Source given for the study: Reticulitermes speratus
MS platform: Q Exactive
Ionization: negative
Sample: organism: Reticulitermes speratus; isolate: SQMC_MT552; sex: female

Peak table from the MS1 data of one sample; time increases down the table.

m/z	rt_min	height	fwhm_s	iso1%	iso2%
448.831	27.20	1.4e4	18	-	-
508.779	27.23	1.5e4	63	-	-
439.815	27.23	1.4e4	32	-	-
404.919	27.25	1.7e4	47	-	-
429.877	27.25	1.6e4	15	-	-
379.866	27.25	1.4e4	36	-	-
276.890	27.28	1.3e4	31	-	-
278.903	27.31	2.6e4	21	-	-
459.805	27.31	1.6e4	36	-	-
312.856	27.31	1.4e4	28	-	-
328.885	27.31	1.4e4	8	-	-
278.988	27.34	1.5e4	28	-	-
523.776	27.34	1.5e4	6	-	-
488.809	27.38	2.7e4	29	-	-
487.811	27.38	2.1e4	16	-	-
450.845	27.38	2.0e4	87	-	-
318.907	27.38	1.5e4	36	-	-
334.940	27.38	1.4e4	112	-	-
342.118	27.41	2.2e4	54	-	-
274.890	27.41	1.8e4	54	-	-
340.907	27.41	1.4e4	28	-	-
660.710	27.44	1.7e4	47	-	-
343.894	27.44	1.6e4	38	-	-
592.837	27.47	2.8e4	49	-	-
547.154	27.47	1.5e4	56	-	-
703.263	27.47	1.5e4	39	-	-
424.868	27.50	1.7e4	134	-	-
283.929	27.53	1.7e4	47	-	-
473.837	27.53	1.5e4	49	-	-
366.887	27.53	1.4e4	25	-	-
346.925	27.59	1.8e4	38	-	-
323.910	27.63	1.4e4	168	-	-
316.948	27.68	2.7e4	125	-	-
624.784	27.68	1.7e4	61	-	-
346.873	27.70	1.5e4	76	-	-
257.959	27.74	2.1e4	39	-	-
526.847	27.77	1.8e4	44	-	-
362.934	27.77	1.4e4	23	-	-
521.810	27.79	2.4e4	28	-	-
398.887	27.79	1.4e4	35	-	-
492.856	27.83	1.4e4	43	-	-
424.911	27.89	1.5e4	23	-	-
411.882	27.89	1.4e4	90	-	-
607.811	27.89	1.4e4	51	-	-
346.177	27.91	3.1e4	10	-	-
511.819	27.91	1.5e4	75	-	-
277.877	27.91	1.4e4	87	-	-
469.781	27.94	2.5e4	11	-	-
660.710	27.94	2.2e4	21	-	-
601.795	27.94	2.1e4	168	-	-
566.773	27.94	1.9e4	46	-	-
498.785	27.94	1.8e4	31	-	-
556.797	27.94	1.7e4	21	-	-
434.893	27.94	1.7e4	43	-	-
336.859	27.94	1.6e4	26	-	-
400.836	27.96	2.0e4	137	-	-
294.954	28.02	1.8e4	49	-	-
490.809	28.04	1.7e4	32	-	-
366.887	28.04	1.4e4	47	-	-
343.124	28.07	1.4e4	83	-	-
437.990	28.10	1.6e4	136	-	-
500.845	28.13	1.7e4	46	-	-
303.939	28.13	1.6e4	60	-	-
430.886	28.13	1.5e4	124	-	-
360.974	28.13	1.4e4	54	-	-
300.902	28.16	1.7e4	150	-	-
453.882	28.16	1.5e4	13	-	-
480.852	28.18	1.8e4	60	-	-
405.848	28.18	1.4e4	17	-	-
459.875	28.20	1.6e4	48	-	-
332.861	28.25	1.8e4	24	-	-
475.850	28.25	1.8e4	15	-	-
306.919	28.25	1.5e4	23	-	-
484.870	28.27	1.6e4	77	-	-
407.826	28.27	1.5e4	24	-	-
514.821	28.27	1.4e4	9	-	-
717.520	28.33	1.7e4	12	-	-
556.796	28.33	1.6e4	46	-	-
385.895	28.36	1.5e4	122	-	-
485.840	28.43	1.4e4	15	-	-
368.889	28.46	1.6e4	49	-	-
505.835	28.49	1.4e4	23	-	-
459.806	28.62	1.5e4	15	-	-
334.865	28.64	1.7e4	16	-	-
434.893	28.64	1.5e4	24	-	-
446.833	28.68	1.6e4	52	-	-
469.781	28.68	1.4e4	40	-	-
463.897	28.68	1.4e4	35	-	-
355.322	28.70	2.0e4	18	-	-
535.806	28.70	1.6e4	22	-	-
558.796	28.73	1.6e4	71	-	-
630.802	28.73	1.5e4	23	-	-
607.812	28.73	1.5e4	31	-	-
355.855	28.73	1.4e4	26	-	-
369.871	28.75	1.4e4	37	-	-
363.877	28.75	1.4e4	30	-	-
407.826	28.78	1.4e4	25	-	-
614.828	28.82	1.9e4	30	-	-
411.882	28.82	1.6e4	49	-	-
414.860	28.82	1.4e4	13	-	-
613.471	28.85	2.1e4	13	-	-
374.896	28.89	1.6e4	42	-	-
579.805	28.89	1.4e4	18	-	-
576.862	28.89	1.4e4	18	-	-
660.709	28.92	2.6e4	14	-	-
468.281	28.92	2.4e4	16	-	-
586.185	28.92	2.3e4	14	-	-
617.243	28.92	2.1e4	16	-	-
624.784	28.92	2.0e4	19	-	-
439.815	28.92	1.9e4	19	-	-
610.267	28.92	1.7e4	11	-	-
495.299	28.96	3.4e4	14	36	-
646.197	28.96	2.5e4	17	-	-
551.216	28.96	2.3e4	28	-	-
480.990	28.96	1.7e4	62	-	-
434.893	28.96	1.5e4	27	-	-
495.318	28.98	3.1e4	17	47	-
539.265	28.98	2.7e4	17	-	-
349.867	28.98	1.6e4	39	-	-
566.772	28.98	1.4e4	15	-	-
676.800	29.02	1.8e4	10	-	-
404.918	29.04	1.6e4	45	-	-
306.910	29.04	1.5e4	127	-	-
325.906	29.06	3.2e4	70	-	-
226.966	29.06	2.5e4	80	-	-
424.910	29.08	1.8e4	60	-	-
257.960	29.08	1.8e4	28	-	-
422.945	29.12	1.8e4	24	-	-
243.947	29.12	1.4e4	105	-	-
316.875	29.15	2.1e4	12	-	-
555.798	29.18	1.6e4	189	-	-
456.886	29.18	1.5e4	43	-	-
496.826	29.24	1.5e4	80	-	-
270.891	29.27	1.4e4	48	-	-
446.834	29.31	1.5e4	38	-	-
881.519	29.33	1.9e4	10	-	-
473.837	29.33	1.4e4	50	-	-
624.784	29.33	1.4e4	15	-	-
376.923	29.43	1.9e4	16	-	-
385.895	29.43	1.5e4	70	-	-
604.795	29.43	1.4e4	15	-	-
348.870	29.43	1.4e4	13	-	-
547.154	29.46	1.6e4	55	-	-
454.892	29.46	1.4e4	38	-	-
304.958	29.46	1.4e4	64	-	-
409.868	29.49	2.8e4	29	-	-
539.824	29.49	2.7e4	264	-	-
526.847	29.49	1.8e4	97	-	-
242.176	29.49	1.5e4	81	-	-
430.886	29.59	1.6e4	43	-	-
460.857	29.65	2.0e4	35	-	-
614.828	29.65	1.7e4	83	-	-
496.157	29.73	1.5e4	21	-	-
452.849	29.76	1.4e4	62	-	-
576.862	29.82	1.4e4	30	-	-
556.796	29.87	2.7e4	9	-	-
346.890	29.87	1.6e4	16	-	-
407.826	29.90	1.5e4	63	-	-
384.863	29.94	2.2e4	41	-	-
297.153	29.94	1.6e4	9	-	-
520.777	29.97	1.5e4	182	-	-
475.812	29.99	1.9e4	95	-	-
748.514	29.99	1.5e4	27	-	-
523.849	30.02	2.9e4	57	-	-
518.832	30.02	2.0e4	9	-	-
788.508	30.02	1.6e4	14	-	-
366.887	30.02	1.4e4	30	-	-
351.942	30.04	1.4e4	173	-	-
334.865	30.04	1.4e4	47	-	-
660.710	30.07	3.2e4	11	-	-
348.859	30.07	3.0e4	14	-	-
350.858	30.07	2.6e4	9	-	-
440.792	30.07	2.3e4	35	-	-
432.820	30.07	1.9e4	18	-	-
451.867	30.07	1.8e4	133	-	-
353.856	30.07	1.8e4	22	-	-
429.877	30.07	1.7e4	23	-	-
315.965	30.07	1.6e4	40	-	-
550.799	30.07	1.6e4	22	-	-
463.897	30.07	1.5e4	41	-	-
511.819	30.07	1.4e4	59	-	-
421.842	30.09	1.9e4	15	-	-
241.946	30.09	1.9e4	30	-	-
266.968	30.09	1.5e4	47	-	-
443.865	30.12	1.7e4	34	-	-
476.831	30.12	1.4e4	40	-	-
461.807	30.15	1.5e4	73	-	-
610.810	30.15	1.4e4	28	-	-
496.157	30.18	1.5e4	72	-	-
404.847	30.20	3.1e4	10	29	-
556.796	30.20	2.5e4	12	-	-
248.888	30.20	1.8e4	27	-	-
624.786	30.20	1.8e4	30	-	-
346.890	30.20	1.7e4	42	-	-
274.890	30.20	1.7e4	32	-	-
490.809	30.20	1.7e4	73	-	-
450.845	30.20	1.6e4	36	-	-
424.868	30.20	1.5e4	42	-	-
374.846	30.24	1.6e4	148	-	-
703.262	30.24	1.4e4	42	-	-
315.050	30.26	1.8e4	40	-	-
586.820	30.26	1.5e4	95	-	-
511.818	30.26	1.4e4	33	-	-
369.337	30.29	2.3e4	14	-	-
453.883	30.29	1.6e4	37	-	-
290.934	30.29	1.5e4	94	-	-
424.910	30.29	1.4e4	52	-	-
353.855	30.32	1.5e4	8	-	-
721.551	30.35	1.4e4	16	-	-
453.289	30.38	1.4e4	22	-	-
446.833	30.40	1.5e4	100	-	-
425.842	30.43	2.0e4	103	-	-
306.919	30.43	1.5e4	105	-	-
346.924	30.43	1.5e4	82	-	-
539.265	30.46	1.4e4	20	-	-
430.886	30.54	1.8e4	94	-	-
257.993	30.54	1.7e4	75	-	-
257.960	30.54	1.4e4	42	-	-
774.530	30.56	3.4e4	32	-	-
495.844	30.56	1.5e4	58	-	-
542.823	30.59	2.0e4	69	-	-
437.815	30.59	1.4e4	15	-	-
473.836	30.59	1.4e4	64	-	-
370.931	30.62	2.2e4	54	-	-
516.818	30.65	1.5e4	25	-	-
366.905	30.71	3.5e4	19	-	-
416.846	30.71	2.8e4	8	-	-
420.987	30.71	1.6e4	19	-	-
338.859	30.71	1.4e4	30	-	-
500.785	30.74	2.1e4	13	-	-
434.893	30.74	1.9e4	39	-	-
536.808	30.74	1.5e4	32	-	-
532.924	30.74	1.4e4	19	-	-
278.903	30.76	2.4e4	19	-	-
686.478	30.76	2.1e4	8	-	-
508.779	30.76	1.4e4	65	-	-
450.844	30.79	1.7e4	13	-	-
459.805	30.79	1.6e4	40	-	-
308.961	30.79	1.4e4	138	-	-
821.520	30.82	2.3e4	12	-	-
557.833	30.82	1.8e4	15	-	-
630.803	30.82	1.5e4	74	-	-
468.896	30.82	1.5e4	20	-	-
657.498	30.85	3.4e4	22	37	-
454.892	30.85	1.6e4	43	-	-
676.799	30.85	1.4e4	9	-	-
617.503	30.88	3.2e4	17	-	-
572.789	30.88	2.2e4	18	-	-
353.856	30.88	1.6e4	24	-	-
445.850	30.88	1.5e4	26	-	-
259.934	30.90	2.4e4	12	-	-
451.868	30.90	1.4e4	29	-	-
469.866	30.96	1.7e4	22	-	-
624.785	30.96	1.6e4	10	-	-
437.989	30.99	1.8e4	119	-	-
634.760	30.99	1.5e4	47	-	-
249.150	31.02	1.6e4	39	-	-
675.508	31.04	3.1e4	10	32	-
488.808	31.04	3.0e4	9	-	-
556.796	31.04	2.6e4	11	-	-
404.848	31.04	2.2e4	9	-	-
346.890	31.04	2.1e4	17	-	-
338.859	31.04	1.9e4	11	-	-
318.907	31.04	1.6e4	7	-	-
525.310	31.14	1.5e4	9	-	-
443.865	31.14	1.5e4	52	-	-
374.896	31.14	1.4e4	61	-	-
480.852	31.17	1.6e4	37	-	-
469.780	31.20	3.5e4	8	-	-
878.576	31.20	3.2e4	19	76	-
943.495	31.20	2.5e4	12	-	-
557.834	31.20	2.1e4	34	-	-
813.537	31.20	1.8e4	10	-	-
434.165	31.23	1.5e4	42	-	-
623.787	31.23	1.4e4	60	-	-
386.861	31.27	1.6e4	39	-	-
526.847	31.32	1.6e4	12	-	-
674.477	31.35	2.8e4	12	-	-
629.503	31.35	2.2e4	21	-	-
451.868	31.35	1.5e4	30	-	-
496.157	31.37	1.4e4	40	-	-
407.826	31.39	1.6e4	79	-	-
364.869	31.43	2.6e4	64	-	-
745.503	31.46	2.5e4	9	-	-
283.929	31.46	1.5e4	117	-	-
490.810	31.55	1.6e4	45	-	-
748.568	31.58	3.4e4	8	-	-
536.809	31.58	1.5e4	16	-	-
727.501	31.61	2.0e4	8	-	-
847.536	31.61	1.7e4	11	-	-
363.876	31.61	1.4e4	64	-	-
712.493	31.63	2.9e4	21	-	-
424.910	31.63	1.6e4	97	-	-
309.861	31.63	1.6e4	34	-	-
414.861	31.72	1.6e4	44	-	-
346.873	31.72	1.4e4	88	-	-
523.850	31.76	2.0e4	72	-	-
709.491	31.76	1.6e4	14	-	-
492.855	31.76	1.4e4	15	-	-
452.849	31.79	1.5e4	41	-	-
332.861	31.79	1.4e4	31	-	-
451.340	31.82	2.4e4	13	-	-
878.577	31.85	2.9e4	16	-	-
648.389	31.85	2.8e4	9	-	-
768.519	31.85	2.4e4	8	-	-
632.393	31.85	2.4e4	14	-	-
505.834	31.85	1.4e4	32	-	-
447.923	31.91	2.5e4	31	-	-
385.895	31.91	1.5e4	37	-	-
281.854	31.91	1.5e4	44	-	-
588.766	31.91	1.4e4	12	-	-
602.794	31.91	1.4e4	20	-	-
252.916	31.91	1.4e4	55	-	-
879.580	31.94	1.6e4	14	-	-
376.891	31.94	1.5e4	23	-	-
461.806	31.94	1.4e4	37	-	-
271.921	31.94	1.4e4	32	-	-
659.350	31.97	2.5e4	12	-	-
302.943	31.97	1.9e4	41	-	-
518.833	31.97	1.6e4	86	-	-
401.882	31.97	1.4e4	81	-	-
440.792	32.01	3.2e4	22	-	-
550.799	32.01	2.8e4	14	-	-
450.867	32.01	2.2e4	12	-	-
379.865	32.01	2.2e4	16	-	-
361.971	32.01	2.0e4	67	-	-
440.924	32.01	1.9e4	17	-	-
309.857	32.01	1.9e4	17	-	-
342.825	32.01	1.8e4	18	-	-
566.773	32.01	1.8e4	38	-	-
520.776	32.01	1.8e4	119	-	-
492.805	32.01	1.7e4	19	-	-
607.812	32.01	1.6e4	32	-	-
348.870	32.01	1.5e4	72	-	-
341.880	32.05	3.0e4	53	-	-
750.530	32.05	3.0e4	10	-	-
760.559	32.05	3.0e4	14	-	-
847.534	32.05	2.2e4	11	-	-
334.865	32.05	1.5e4	19	-	-
420.986	32.05	1.4e4	67	-	-
558.796	32.05	1.4e4	22	-	-
835.534	32.08	2.9e4	13	-	-
454.893	32.08	1.7e4	53	-	-
601.308	32.11	2.6e4	15	-	-
373.979	32.15	1.4e4	123	-	-
885.550	32.20	3.4e4	15	50	-
784.514	32.20	1.6e4	13	-	-
689.524	32.23	2.4e4	12	-	-
330.899	32.23	1.7e4	46	-	-
558.190	32.23	1.5e4	37	-	-
806.495	32.28	2.5e4	12	-	-
335.862	32.34	2.3e4	11	-	-
488.809	32.34	2.2e4	9	-	-
437.815	32.34	1.4e4	13	-	-
759.566	32.37	1.7e4	28	-	-
858.512	32.37	1.4e4	18	-	-
844.533	32.41	3.5e4	11	-	-
544.450	32.44	2.1e4	7	-	-
633.397	32.44	2.1e4	16	-	-
238.931	32.47	1.5e4	114	-	-
289.938	32.47	1.4e4	14	-	-
614.828	32.49	1.6e4	88	-	-
788.443	32.52	1.5e4	17	-	-
835.534	32.54	3.5e4	16	51	-
518.832	32.54	1.4e4	31	-	-
411.953	32.54	1.4e4	44	-	-
756.481	32.57	1.9e4	9	-	-
789.578	32.57	1.7e4	8	-	-
556.796	32.57	1.6e4	121	-	-
588.764	32.57	1.5e4	37	-	-
495.844	32.57	1.4e4	44	-	-
727.480	32.61	3.1e4	26	-	-
586.820	32.61	1.4e4	14	-	-
547.154	32.61	1.4e4	112	-	-
397.368	32.73	1.8e4	14	-	-
406.848	32.80	2.4e4	23	-	-
348.940	32.80	2.1e4	86	-	-
945.511	32.80	2.1e4	12	-	-
374.895	32.80	1.5e4	190	-	-
557.833	32.84	2.2e4	19	-	-
562.243	32.84	1.8e4	19	-	-
392.869	32.84	1.5e4	33	-	-
276.890	32.84	1.5e4	77	-	-
446.905	32.87	2.7e4	21	-	-
508.874	32.87	2.6e4	35	-	-
484.870	32.87	2.1e4	27	-	-
764.544	32.87	2.1e4	14	-	-
655.519	32.87	1.8e4	32	-	-
416.324	32.87	1.6e4	12	-	-
480.852	32.87	1.5e4	136	-	-
289.938	32.87	1.5e4	19	-	-
652.313	32.90	3.4e4	21	-	-
522.259	32.90	3.1e4	19	-	-
608.811	32.90	2.4e4	32	-	-
505.295	32.90	2.4e4	17	-	-
529.273	32.90	2.0e4	12	-	-
610.264	32.90	1.8e4	19	-	-
273.893	32.90	1.7e4	34	-	-
630.802	32.90	1.6e4	39	-	-
581.312	32.90	1.5e4	19	-	-
